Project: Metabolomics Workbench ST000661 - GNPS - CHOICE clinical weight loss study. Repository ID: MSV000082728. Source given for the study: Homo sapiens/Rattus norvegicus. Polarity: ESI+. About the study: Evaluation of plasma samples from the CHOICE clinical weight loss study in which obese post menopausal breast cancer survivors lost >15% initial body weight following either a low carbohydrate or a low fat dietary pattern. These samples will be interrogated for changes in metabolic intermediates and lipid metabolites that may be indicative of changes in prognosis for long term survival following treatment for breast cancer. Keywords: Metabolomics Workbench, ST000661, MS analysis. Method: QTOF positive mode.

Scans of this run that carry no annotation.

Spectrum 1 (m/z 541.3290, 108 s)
[60.0845,0.008]
[86.0986,0.014]
[104.1085,0.084]
[105.1084,0.006]
[125.0014,0.031]
[163.0165,0.008]
[166.0618,0.035]
[184.0742,0.186]
[236.9802,0.025]
[240.0993,0.019]
[260.9193,0.010]
[286.9373,0.011]
[316.9464,0.012]
[321.2141,0.033]
[339.2888,0.059]
[342.6514,0.011]
[441.2039,0.010]
[445.2774,0.026]
[457.1561,0.010]
[457.2002,0.069]
[458.1609,0.017]
[500.1841,0.007]
[500.2029,0.016]
[504.2666,0.028]
[504.3421,0.127]
[511.7893,0.033]
[511.8102,0.007]
[541.3295,1.000]

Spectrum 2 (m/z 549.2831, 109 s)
[59.0641,0.211]
[184.0723,0.099]
[195.0311,0.007]
[229.0015,0.021]
[435.1705,0.035]
[485.2631,0.074]
[491.2264,0.029]
[505.3438,0.015]
[547.5409,0.053]
[547.5977,0.006]
[549.2849,1.000]

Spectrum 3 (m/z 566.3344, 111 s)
[104.1069,0.064]
[116.9698,0.017]
[146.9820,0.023]
[162.9473,0.013]
[184.0744,0.011]
[195.0357,0.069]
[196.0474,0.022]
[236.9962,0.009]
[330.0061,0.029]
[371.0540,0.091]
[371.2274,0.018]
[372.0571,0.145]
[372.0827,0.012]
[372.2821,0.012]
[383.2528,0.008]
[435.1739,0.021]
[463.2183,0.134]
[465.1781,0.063]
[504.3455,0.031]
[506.1609,0.038]
[507.2119,0.036]
[507.2515,0.212]
[522.3506,0.014]
[536.7908,0.022]
[547.3126,0.014]
[554.3049,0.052]
[554.3538,0.107]
[566.3298,1.000]

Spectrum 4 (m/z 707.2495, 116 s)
[217.0179,0.076]
[232.9856,0.054]
[324.9088,0.084]
[427.0142,0.527]
[445.0260,0.036]
[457.1525,0.941]
[513.2145,0.544]
[689.2300,0.026]
[707.2480,1.000]

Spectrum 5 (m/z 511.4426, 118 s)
[86.0977,0.048]
[104.1084,0.245]
[105.1111,0.070]
[124.9997,0.074]
[166.0624,0.025]
[184.0734,1.000]
[185.0759,0.320]
[258.1107,0.027]
[328.2929,0.062]
[434.2741,0.029]
[493.3487,0.508]
[509.7419,0.064]

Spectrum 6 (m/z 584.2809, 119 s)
[86.1006,0.008]
[104.1112,0.089]
[162.9578,0.016]
[184.0732,0.059]
[195.0398,0.064]
[196.0388,0.072]
[327.2908,0.015]
[328.9991,0.023]
[371.0523,0.072]
[371.0815,0.016]
[372.0544,0.113]
[433.2385,0.061]
[445.1875,0.035]
[451.2127,0.027]
[489.2280,0.018]
[492.2695,0.109]
[496.7464,0.074]
[548.2886,0.039]
[566.2887,0.030]
[584.2750,1.000]

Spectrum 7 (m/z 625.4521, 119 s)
[104.1071,0.125]
[184.0738,0.021]
[195.0344,0.057]
[217.0163,0.463]
[217.0433,0.023]
[237.0797,0.031]
[431.2911,0.021]
[431.3139,1.000]
[431.3385,0.052]
[510.3590,0.046]
[565.2753,0.036]
[623.3457,0.051]
[625.4501,0.678]

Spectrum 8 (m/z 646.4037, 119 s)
[104.1080,0.046]
[162.9434,0.007]
[184.0729,0.215]
[278.0518,0.009]
[347.2275,0.010]
[497.2905,0.012]
[530.2930,0.011]
[549.3517,0.017]
[586.2764,0.077]
[586.3186,0.065]
[587.3417,0.018]
[628.2507,0.023]
[628.3338,0.037]
[644.2263,0.019]
[646.4084,1.000]

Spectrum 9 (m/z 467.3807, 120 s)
[59.0635,0.430]
[59.0747,0.057]
[195.0426,0.082]
[213.0605,0.043]
[214.0696,0.065]
[260.0223,0.047]
[261.0236,0.095]
[319.1931,0.053]
[407.2846,0.119]
[414.3552,0.120]
[449.1980,0.031]
[467.3864,1.000]

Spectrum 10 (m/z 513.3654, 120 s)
[86.1014,0.006]
[86.1096,0.005]
[104.1096,0.041]
[105.1103,0.016]
[124.9998,0.016]
[127.0044,0.006]
[166.0665,0.009]
[184.0728,0.113]
[185.0777,0.060]
[186.0780,0.106]
[187.0787,0.027]
[232.9831,0.041]
[251.0022,0.007]
[319.1982,0.024]
[393.1721,0.006]
[455.6985,0.006]
[457.1542,0.233]
[493.3510,0.019]
[495.3580,0.091]
[513.3651,1.000]

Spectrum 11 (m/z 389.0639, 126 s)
[116.9685,0.338]
[134.9786,0.047]
[152.9896,0.021]
[195.0360,1.000]
[371.0536,0.172]
[389.0639,0.051]

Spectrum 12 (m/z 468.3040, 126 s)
[87.0460,0.014]
[116.9643,0.125]
[195.0357,0.112]
[296.2986,0.045]
[327.2903,0.679]
[407.2535,0.031]
[427.0145,0.080]
[427.1982,0.048]
[450.2893,0.036]
[450.3126,0.033]
[451.1828,0.082]
[468.3085,1.000]

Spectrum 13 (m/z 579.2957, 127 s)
[59.0638,0.107]
[59.0761,0.022]
[195.0352,0.019]
[259.0089,0.044]
[273.0982,0.015]
[371.0477,0.026]
[385.0736,0.054]
[385.2220,0.118]
[449.1729,0.019]
[450.1585,0.029]
[465.1766,0.017]
[475.0901,0.030]
[519.1345,0.052]
[519.1843,0.031]
[519.2379,0.065]
[521.2418,0.021]
[535.2213,0.021]
[560.9962,0.032]
[579.2971,1.000]

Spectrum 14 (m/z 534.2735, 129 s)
[244.9964,0.073]
[271.1945,0.020]
[321.0275,0.080]
[335.1740,0.026]
[377.0914,0.207]
[433.1550,1.000]
[489.2201,0.047]
[534.2739,0.579]

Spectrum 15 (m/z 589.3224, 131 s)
[59.0655,0.139]
[59.0734,0.027]
[101.0722,0.021]
[184.0715,0.034]
[184.0867,0.029]
[195.0319,0.131]
[201.0439,0.236]
[201.0599,0.070]
[219.0586,0.052]
[395.0729,0.749]
[469.0592,0.077]
[507.1897,0.326]
[507.2050,0.072]
[529.1773,0.081]
[529.4029,0.049]
[589.3253,1.000]

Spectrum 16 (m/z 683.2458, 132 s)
[104.1079,0.026]
[116.9687,0.070]
[195.0357,0.846]
[232.9813,0.034]
[324.9060,0.045]
[341.3083,0.026]
[427.0108,0.365]
[445.0204,0.039]
[487.2785,0.090]
[488.2840,0.047]
[503.2605,0.025]
[507.2994,0.019]
[546.3503,0.173]
[547.3529,0.116]
[554.3344,0.069]
[554.8371,0.241]
[562.3171,0.028]
[563.3197,0.018]
[623.3526,0.018]
[683.2471,1.000]

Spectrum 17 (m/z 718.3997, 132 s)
[184.0730,0.306]
[506.3591,0.032]
[524.3708,1.000]
[718.3979,0.226]

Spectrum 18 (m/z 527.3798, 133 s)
[86.0980,0.013]
[124.9995,0.017]
[126.0029,0.016]
[127.0068,0.019]
[184.0731,0.335]
[185.0767,0.196]
[186.0766,0.217]
[187.0821,0.047]
[457.1517,0.045]
[509.3691,0.035]
[525.7183,0.007]
[527.3784,1.000]

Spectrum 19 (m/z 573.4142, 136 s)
[104.1072,0.017]
[195.0360,0.050]
[240.0975,0.019]
[257.1158,0.007]
[341.3078,0.024]
[439.3586,0.007]
[447.2052,0.024]
[453.1867,0.126]
[471.1986,0.019]
[487.2825,0.055]
[489.2127,0.007]
[506.3027,0.010]
[506.3633,0.011]
[513.1260,0.013]
[513.2020,0.029]
[513.2419,0.019]
[543.3450,0.149]
[546.3537,0.077]
[546.3942,0.015]
[547.3456,0.025]
[547.3588,0.010]
[554.3378,0.008]
[555.3339,0.026]
[555.4363,0.008]
[555.4485,0.013]
[562.3330,0.017]
[571.6067,0.008]
[573.4167,1.000]

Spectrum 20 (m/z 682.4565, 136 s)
[104.1092,0.155]
[146.9803,0.060]
[203.0059,0.028]
[206.0731,0.021]
[262.0810,0.057]
[341.3077,0.082]
[447.2165,0.079]
[459.2272,0.048]
[487.2777,0.266]
[488.3108,0.029]
[502.7752,0.046]
[503.2443,0.060]
[503.2634,0.028]
[506.2899,0.150]
[519.1653,0.042]
[546.3519,0.593]
[554.3369,1.000]
[561.1609,0.028]
[562.3151,0.123]
[605.1957,0.041]
[605.2227,0.024]
[622.2732,0.076]
[622.3388,0.570]
[623.1944,0.021]
[623.3458,0.021]
[641.3635,0.021]
[664.2607,0.087]
[682.4555,0.988]

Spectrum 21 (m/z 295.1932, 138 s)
[56.9706,0.011]
[71.9566,0.007]
[82.9804,0.006]
[116.9685,0.062]
[134.9789,0.009]
[139.0824,0.006]
[195.0367,0.082]
[197.0850,0.007]
[211.1364,0.007]
[237.0823,0.107]
[295.1945,1.000]

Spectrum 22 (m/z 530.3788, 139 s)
[86.0987,0.010]
[104.1084,0.051]
[131.0091,0.012]
[161.0195,0.021]
[232.9823,0.049]
[341.3041,0.056]
[347.3174,0.014]
[427.2796,0.062]
[471.3060,0.457]
[489.2228,0.252]
[507.2322,0.011]
[530.3795,1.000]

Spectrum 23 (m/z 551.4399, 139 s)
[86.0989,0.045]
[104.1091,0.184]
[105.1115,0.064]
[125.0001,0.025]
[163.0153,0.021]
[184.0725,1.000]
[185.0771,0.189]
[236.9973,0.026]
[295.1915,0.158]
[341.3052,0.054]
[371.6769,0.071]
[381.1832,0.043]
[447.2942,0.044]
[491.2214,0.037]
[506.3601,0.402]
[507.3580,0.285]
[518.2134,0.062]
[521.2671,0.105]
[522.2788,0.127]
[533.3729,0.034]
[533.3909,0.060]

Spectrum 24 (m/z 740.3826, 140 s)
[487.2792,0.240]
[546.3541,1.000]
[740.3772,0.114]

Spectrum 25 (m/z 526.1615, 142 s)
[86.0980,0.059]
[104.1078,0.239]
[105.1107,0.070]
[124.9996,0.116]
[166.0627,0.036]
[184.0731,1.000]
[185.0764,0.347]
[186.0770,0.089]
[258.1110,0.030]
[341.3041,0.029]
[342.3071,0.047]
[448.2870,0.026]
[506.3593,0.027]
[507.3632,0.470]
[508.3656,0.215]
[523.7135,0.043]
[524.3730,0.059]

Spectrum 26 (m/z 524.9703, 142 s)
[86.0985,0.064]
[104.1083,0.197]
[125.0005,0.103]
[166.0634,0.033]
[184.0737,1.000]
[258.1103,0.029]
[341.3050,0.057]
[447.2855,0.028]
[506.3610,0.358]
[522.7159,0.032]

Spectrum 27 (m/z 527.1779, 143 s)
[60.0830,0.037]
[71.0748,0.029]
[86.0989,0.051]
[104.1081,0.234]
[105.1097,0.103]
[106.1143,0.069]
[125.0000,0.090]
[127.0029,0.043]
[166.0629,0.064]
[184.0738,1.000]
[185.0760,0.467]
[186.0774,0.418]
[187.0799,0.071]
[343.3120,0.049]
[344.3141,0.030]
[507.3949,0.027]
[508.3666,0.723]
[509.3664,0.283]
[524.7604,0.037]
[525.0620,0.037]
[525.3810,0.037]

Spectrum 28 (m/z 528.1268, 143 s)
[87.1085,0.055]
[105.1089,0.074]
[184.0729,1.000]
[185.0758,0.241]
[186.0785,0.348]
[187.0780,0.108]
[509.3768,0.636]

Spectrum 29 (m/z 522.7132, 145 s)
[86.1083,0.032]
[104.1051,0.242]
[125.0045,0.039]
[136.9346,0.040]
[184.0732,1.000]
[341.3105,0.085]
[459.2167,0.107]
[504.3491,0.120]
[506.3541,0.353]
[506.3832,0.026]

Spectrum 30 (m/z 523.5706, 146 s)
[104.1079,0.170]
[105.1123,0.035]
[125.0028,0.047]
[184.0733,1.000]
[258.1094,0.038]
[341.3006,0.079]
[447.2772,0.071]
[460.2238,0.025]
[492.8006,0.026]
[506.3583,0.542]
[506.7546,0.027]
